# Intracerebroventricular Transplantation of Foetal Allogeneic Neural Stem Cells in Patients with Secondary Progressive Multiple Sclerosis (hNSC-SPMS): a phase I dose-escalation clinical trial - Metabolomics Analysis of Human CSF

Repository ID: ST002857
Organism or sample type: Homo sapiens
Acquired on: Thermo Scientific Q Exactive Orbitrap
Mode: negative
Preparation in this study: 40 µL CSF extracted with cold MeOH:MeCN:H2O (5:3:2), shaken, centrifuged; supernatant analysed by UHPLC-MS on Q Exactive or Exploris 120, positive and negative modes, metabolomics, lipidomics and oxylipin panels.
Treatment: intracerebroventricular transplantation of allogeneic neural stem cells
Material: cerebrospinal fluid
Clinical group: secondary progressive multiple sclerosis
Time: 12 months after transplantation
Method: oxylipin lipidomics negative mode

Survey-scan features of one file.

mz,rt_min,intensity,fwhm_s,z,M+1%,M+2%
559.5934,0.75,1.1e5,2,-,-,-
655.5167,0.75,9.0e4,2,-,-,-
786.6014,0.75,8.1e4,3,-,-,-
501.6344,0.75,7.5e4,3,-,-,-
597.5580,0.75,7.5e4,2,-,-,-
279.0390,0.76,2.6e5,8,-,-,-
115.9194,0.76,1.6e5,5,-,-,-
154.8975,0.76,1.5e5,2,-,-,-
134.8824,0.76,1.4e5,4,-,-,-
156.8944,0.76,1.1e5,4,-,-,-
248.8034,0.76,1.1e5,5,-,-,-
281.0361,0.76,9.1e4,4,-,-,-
197.0310,0.77,5.2e4,2,-,-,-
302.7680,0.77,8.1e4,4,-,-,-
243.9311,0.77,7.9e4,4,-,-,-
564.7812,0.77,7.8e4,3,-,-,-
566.7789,0.77,7.3e4,3,-,-,-
180.0658,0.77,6.7e4,4,-,-,-
170.8323,0.78,3.0e5,3,-,-,-
168.8353,0.78,2.0e5,3,-,-,-
228.9930,0.78,1.8e5,7,-,-,-
172.8291,0.78,1.6e5,3,-,-,-
267.9445,0.78,1.4e5,3,-,-,-
307.9152,0.78,9.3e4,2,-,-,-
301.9255,0.78,7.0e4,2,-,-,-
362.7238,0.78,6.0e4,4,-,-,-
378.7011,0.78,4.7e4,3,-,-,-
257.8192,0.78,2.5e5,5,-,-,-
255.8221,0.78,2.2e5,5,-,-,-
253.8428,0.78,2.0e5,4,-,-,-
255.8398,0.78,1.9e5,4,-,-,-
246.8063,0.78,1.9e5,4,-,-,-
355.8926,0.78,1.1e5,4,-,-,-
343.8917,0.78,1.1e5,2,-,-,-
219.8450,0.78,1.1e5,6,-,-,-
217.8655,0.78,1.1e5,5,-,-,-
259.8163,0.78,9.4e4,2,-,-,-
180.8587,0.78,8.6e4,5,-,-,-
257.8369,0.78,6.6e4,4,-,-,-
436.6596,0.78,6.6e4,4,-,-,-
